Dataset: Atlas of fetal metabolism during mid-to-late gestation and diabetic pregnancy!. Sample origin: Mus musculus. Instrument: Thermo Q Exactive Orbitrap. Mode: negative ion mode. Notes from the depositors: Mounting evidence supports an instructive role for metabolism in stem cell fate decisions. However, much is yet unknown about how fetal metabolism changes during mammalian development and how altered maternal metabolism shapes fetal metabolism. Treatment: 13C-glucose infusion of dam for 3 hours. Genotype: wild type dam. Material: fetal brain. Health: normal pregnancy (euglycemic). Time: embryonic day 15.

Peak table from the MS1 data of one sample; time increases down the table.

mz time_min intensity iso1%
353.004 10.24 9.3e4 -
306.066 10.24 7.9e4 -
318.093 10.24 7.4e4 -
655.109 10.24 7.2e4 -
667.063 10.24 7.0e4 57
649.093 10.24 6.2e4 33
569.550 10.24 5.6e4 61
298.023 10.24 4.1e4 -
205.034 10.24 3.5e4 -
822.231 10.24 3.0e4 -
248.023 10.24 2.7e4 -
140.070 10.24 2.5e4 -
259.013 10.24 2.5e4 -
184.060 10.24 2.5e4 -
70.348 10.24 1.8e4 -
671.116 10.24 1.7e4 -
307.151 10.24 1.6e4 -
304.061 10.24 1.5e4 -
618.537 10.24 1.4e4 -
333.028 10.24 1.4e4 -
588.073 10.30 1.8e5 22
183.027 10.30 7.1e4 -
610.111 10.30 6.7e4 -
275.088 10.30 6.0e4 -
753.080 10.30 3.1e4 -
671.076 10.30 2.8e4 -
293.533 10.30 2.4e4 -
182.980 10.30 2.2e4 -
94.969 10.30 2.0e4 -
682.108 10.30 2.0e4 -
340.930 10.30 1.8e4 -
644.112 10.30 1.5e4 -
312.007 10.30 1.5e4 -
138.986 10.30 1.4e4 -
769.048 10.30 1.3e4 -
137.023 10.30 1.2e4 -
166.974 10.36 1.9e5 19
246.061 10.36 1.8e5 -
247.056 10.36 1.3e5 -
204.998 10.36 1.3e5 -
210.971 10.36 7.9e4 -
262.953 10.36 7.7e4 -
169.984 10.36 6.5e4 -
288.949 10.36 6.2e4 -
244.952 10.36 5.4e4 -
186.964 10.36 3.5e4 -
200.985 10.36 3.4e4 -
229.046 10.36 2.8e4 -
184.934 10.36 2.8e4 -
747.067 10.36 2.1e4 -
209.975 10.36 2.1e4 -
465.981 10.36 1.9e4 -
116.982 10.36 1.4e4 -
401.049 10.41 8.0e4 -
710.119 10.41 6.7e4 -
359.039 10.41 4.5e4 -
96.933 10.41 4.3e4 -
390.980 10.41 2.9e4 -
300.039 10.41 2.5e4 -
114.950 10.41 1.2e4 -
264.942 10.47 1.8e5 -
138.969 10.47 1.7e5 -
348.902 10.47 1.4e5 -
344.028 10.47 1.2e5 -
216.918 10.47 8.4e4 -
272.914 10.47 7.6e4 -
136.939 10.47 7.0e4 -
282.952 10.47 6.7e4 -
254.903 10.47 6.7e4 -
404.043 10.47 6.7e4 -
306.997 10.47 6.4e4 -
271.924 10.47 6.4e4 -
176.932 10.47 5.8e4 -
218.904 10.47 5.5e4 -
272.921 10.47 5.4e4 -
96.962 10.47 4.6e4 -
330.891 10.47 4.4e4 -
374.898 10.47 4.1e4 -
296.921 10.47 3.4e4 -
339.026 10.47 2.8e4 -
96.971 10.47 2.7e4 -
180.942 10.47 1.6e4 -
205.159 10.47 1.3e4 -
196.930 10.53 1.5e5 -
195.926 10.53 1.4e5 -
308.047 10.53 8.0e4 -
158.933 10.53 7.1e4 -
314.876 10.53 6.5e4 -
232.883 10.53 6.1e4 -
336.858 10.53 5.9e4 -
97.958 10.53 5.8e4 -
152.916 10.53 5.4e4 -
238.891 10.53 4.9e4 -
275.017 10.53 4.1e4 27
395.087 10.53 4.0e4 -
218.943 10.53 3.0e4 -
232.874 10.53 2.9e4 -
134.915 10.53 2.8e4 -
192.909 10.53 2.6e4 -
238.900 10.53 2.5e4 -
336.867 10.53 2.5e4 -
238.878 10.53 2.3e4 -
182.998 10.53 2.2e4 -
336.015 10.53 2.1e4 -
136.951 10.53 1.8e4 -
254.865 10.53 1.6e4 -
273.001 10.53 1.6e4 -
314.895 10.53 1.4e4 -
330.029 10.53 1.2e4 -
174.907 10.53 1.2e4 -
290.993 10.58 1.8e5 -
289.990 10.58 1.7e5 -
182.935 10.58 1.0e5 -
291.997 10.58 7.5e4 -
602.900 10.58 6.5e4 -
539.982 10.58 5.0e4 -
580.926 10.58 4.0e4 -
194.958 10.58 3.4e4 -
254.990 10.58 3.0e4 -
224.905 10.58 1.6e4 -
131.025 10.64 1.5e5 -
177.022 10.64 1.2e5 -
402.994 10.64 1.1e5 13
132.028 10.64 6.6e4 -
526.909 10.64 6.5e4 32
252.960 10.64 4.8e4 -
184.932 10.64 3.5e4 -
178.025 10.64 3.3e4 -
191.001 10.64 2.7e4 -
296.003 10.64 2.7e4 -
486.973 10.64 2.5e4 -
463.999 10.64 2.5e4 -
624.884 10.64 2.5e4 -
265.467 10.64 2.4e4 -
522.940 10.64 2.4e4 -
310.956 10.64 2.1e4 -
487.977 10.64 2.1e4 -
240.976 10.64 2.0e4 -
273.464 10.64 2.0e4 -
463.984 10.64 1.9e4 -
542.887 10.64 1.9e4 -
199.097 10.64 1.2e4 -
221.182 10.64 1.1e4 -
372.969 10.70 1.7e5 -
113.014 10.70 1.5e5 -
190.990 10.70 1.2e5 -
296.999 10.70 1.2e5 -
191.088 10.70 1.2e5 -
295.996 10.70 1.0e5 -
190.947 10.70 1.0e5 -
182.896 10.70 9.1e4 -
85.028 10.70 9.0e4 -
374.976 10.70 7.9e4 42
373.972 10.70 7.9e4 -
191.026 10.70 7.4e4 -
191.045 10.70 6.9e4 -
114.017 10.70 6.4e4 -
193.096 10.70 5.9e4 -
192.997 10.70 5.8e4 -
192.092 10.70 5.5e4 -
191.994 10.70 5.4e4 -
192.953 10.70 5.2e4 -
213.992 10.70 5.1e4 -
298.003 10.70 4.8e4 -
193.016 10.70 4.7e4 -
191.950 10.70 4.6e4 -
86.031 10.70 4.5e4 -
371.973 10.70 4.5e4 -
193.033 10.70 4.2e4 -
192.012 10.70 4.2e4 -
520.905 10.70 3.9e4 -
310.968 10.70 3.9e4 -
191.030 10.70 3.5e4 -
88.010 10.70 3.3e4 -
493.944 10.70 3.2e4 43
190.983 10.70 3.2e4 -
299.006 10.70 2.7e4 -
194.100 10.70 2.6e4 -
191.037 10.70 2.5e4 -
194.000 10.70 2.4e4 -
215.999 10.70 2.4e4 -
290.967 10.70 2.0e4 -
89.014 10.70 1.9e4 -
194.037 10.70 1.8e4 -
115.021 10.70 1.7e4 -
392.903 10.70 1.5e4 -
192.988 10.70 1.5e4 -
191.986 10.70 1.4e4 -
220.504 10.70 1.4e4 -
195.003 10.70 1.3e4 -
187.144 10.70 1.1e4 -
212.988 10.75 1.3e5 -
230.999 10.75 1.0e5 -
87.007 10.75 8.4e4 -
293.997 10.75 6.0e4 33
214.995 10.75 5.2e4 -
233.006 10.75 5.0e4 -
214.004 10.75 3.1e4 -
252.981 10.75 3.0e4 -
249.144 10.75 2.8e4 -
234.983 10.75 2.4e4 -
128.070 10.75 2.2e4 -
217.014 10.75 2.1e4 -
246.976 10.75 1.9e4 -
300.950 10.75 1.7e4 -
214.985 10.75 1.7e4 -
126.987 10.75 1.5e4 -
332.948 10.75 1.1e4 -
191.048 10.81 1.3e5 -
190.951 10.81 7.5e4 -
366.025 10.81 6.3e4 -
213.001 10.81 6.3e4 -
193.055 10.81 6.2e4 -
604.068 10.81 6.0e4 54
192.051 10.81 5.8e4 -
190.987 10.81 5.6e4 -
232.002 10.81 4.3e4 -
192.956 10.81 3.6e4 -
606.075 10.81 3.5e4 -
191.953 10.81 3.5e4 -
192.014 10.81 3.4e4 -
215.008 10.81 2.9e4 -
367.029 10.81 2.9e4 -
607.078 10.81 2.6e4 -
194.058 10.81 2.4e4 -
610.088 10.81 2.1e4 -
369.035 10.81 2.1e4 -
234.009 10.81 2.1e4 -
182.980 10.81 2.0e4 -
608.082 10.81 2.0e4 -
310.978 10.81 1.9e4 -
372.046 10.81 1.8e4 -
152.070 10.81 1.2e4 -
148.060 10.81 1.2e4 -
299.955 10.81 1.1e4 -
96.979 10.81 1.0e4 -
262.056 10.87 7.0e4 -
191.091 10.87 5.5e4 -
343.001 10.87 4.3e4 -
193.099 10.87 2.8e4 -
192.095 10.87 2.6e4 -
191.033 10.87 2.1e4 -
244.046 10.87 1.4e4 -
341.998 10.92 9.7e4 -
345.008 10.92 9.1e4 -
175.024 10.92 6.9e4 -
205.034 10.92 5.1e4 -
189.124 10.92 2.6e4 -
404.130 10.92 2.1e4 -
113.034 10.92 1.1e4 -
360.970 10.98 4.0e4 34
264.975 10.98 3.7e4 -
402.010 10.98 2.9e4 -
344.004 10.98 2.4e4 -
503.959 10.98 2.2e4 -
176.935 10.98 1.6e4 -
505.946 10.98 1.4e4 -
171.999 10.98 1.3e4 -
363.980 10.98 1.2e4 -
272.972 10.98 1.1e4 -
161.992 10.98 1.0e4 -
251.469 11.03 1.8e5 18
503.943 11.03 1.1e5 -
260.474 11.03 3.8e4 -
525.018 11.03 2.3e4 -
525.925 11.03 2.3e4 -
193.057 11.03 2.3e4 -
521.955 11.03 1.7e4 -
251.040 11.03 1.4e4 -
131.081 11.09 1.0e5 -
94.992 11.09 6.1e4 -
185.027 11.09 3.3e4 -
326.060 11.09 3.1e4 -
286.067 11.09 2.9e4 -
184.989 11.09 2.7e4 -
252.468 11.09 2.3e4 -
462.065 11.09 1.9e4 -
252.924 11.09 1.7e4 -
402.055 11.09 1.7e4 -
189.072 11.09 1.3e4 -
248.023 11.15 4.4e4 -
300.457 11.15 1.8e4 -
204.032 11.15 1.5e4 -
250.029 11.15 1.5e4 -
249.026 11.15 1.4e4 -
305.047 11.15 1.3e4 -
304.060 11.21 9.3e4 -
370.020 11.21 5.2e4 -
196.928 11.21 2.3e4 -
286.012 11.21 1.9e4 -
161.008 11.21 1.7e4 -
338.048 11.21 1.3e4 -
263.041 11.21 1.3e4 -
422.087 11.27 6.9e4 -
136.961 11.27 3.5e4 -
224.915 11.27 3.1e4 -
328.058 11.27 2.5e4 -
116.982 11.27 1.4e4 -
165.942 11.27 1.2e4 -
94.992 11.32 6.8e4 -
187.119 11.32 1.5e4 -
313.930 11.32 1.5e4 -
117.039 11.32 1.4e4 -
235.953 11.39 6.5e4 -
158.943 11.39 5.7e4 -
192.918 11.39 3.2e4 -
184.934 11.39 2.2e4 -
94.981 11.39 1.6e4 -
217.103 11.39 1.3e4 -
236.921 11.39 1.2e4 -
238.910 11.39 1.2e4 -
264.908 11.39 1.1e4 -
312.901 11.39 1.0e4 -
183.030 11.44 6.3e4 -
159.113 11.44 5.7e4 -
176.941 11.44 4.1e4 -
302.051 11.44 3.9e4 -
204.912 11.44 3.3e4 -
185.029 11.44 2.1e4 -
158.975 11.44 2.0e4 -
279.072 11.44 1.1e4 -
199.105 11.44 1.1e4 -
214.939 11.44 1.0e4 -
240.870 11.50 1.7e5 -
238.869 11.50 1.2e5 -
237.870 11.50 1.1e5 -
234.871 11.50 9.8e4 -
242.872 11.50 6.8e4 -
236.870 11.50 6.6e4 -
162.892 11.50 3.1e4 -
318.847 11.50 3.1e4 -
316.847 11.50 2.6e4 -
159.893 11.50 2.0e4 -
160.891 11.50 1.9e4 -
156.894 11.50 1.9e4 -
404.130 11.50 1.4e4 -
320.850 11.50 1.3e4 -
161.893 11.50 1.3e4 -
164.894 11.50 1.1e4 -
579.026 11.56 1.9e5 26
173.008 11.56 1.3e5 -
239.871 11.56 6.3e4 -
601.009 11.56 2.9e4 -
315.848 11.56 2.7e4 -
585.046 11.56 2.5e4 -
582.036 11.56 2.2e4 54
312.849 11.56 1.9e4 -
317.848 11.56 1.4e4 -
314.847 11.56 1.3e4 -
411.089 11.62 2.5e4 -
242.913 11.62 1.0e4 -
543.950 11.68 1.7e5 25
156.942 11.68 1.1e5 -
194.939 11.68 2.3e4 -
258.891 11.68 1.6e4 -
172.975 11.68 1.5e4 -
641.928 11.68 1.4e4 -
174.917 11.68 1.3e4 -
312.010 11.68 1.2e4 -
190.918 11.68 1.2e4 -
294.903 11.68 1.1e4 -
271.472 11.74 6.3e4 32
565.931 11.74 2.9e4 27
214.933 11.74 1.5e4 -
152.970 11.74 1.4e4 -
559.928 11.74 1.4e4 -
188.954 11.74 1.3e4 -
150.937 11.74 1.2e4 -
140.964 11.80 1.1e5 14
180.957 11.80 6.1e4 16
222.914 11.80 5.4e4 -
246.929 11.80 3.3e4 -
148.961 11.80 2.9e4 -
206.949 11.80 2.8e4 -
138.940 11.80 2.8e4 -
268.071 11.80 2.6e4 -
314.886 11.80 1.8e4 -
208.934 11.80 1.7e4 -
206.936 11.80 1.4e4 -
280.904 11.80 1.4e4 -
272.018 11.80 1.2e4 -
320.895 11.80 1.1e4 -
172.916 11.80 1.1e4 -
238.888 11.80 1.1e4 -
323.145 11.85 1.1e5 16
188.938 11.85 7.4e4 -
206.046 11.85 5.5e4 -
140.977 11.85 5.1e4 -
328.924 11.85 4.4e4 20
228.931 11.85 3.4e4 -
132.983 11.85 2.8e4 -
254.919 11.85 2.5e4 -
350.860 11.85 2.2e4 -
134.972 11.85 2.2e4 -
184.895 11.85 2.1e4 -
310.901 11.85 1.6e4 -
194.951 11.85 1.4e4 -
244.905 11.85 1.1e4 -
154.958 11.85 1.1e4 -
290.016 11.85 1.0e4 -
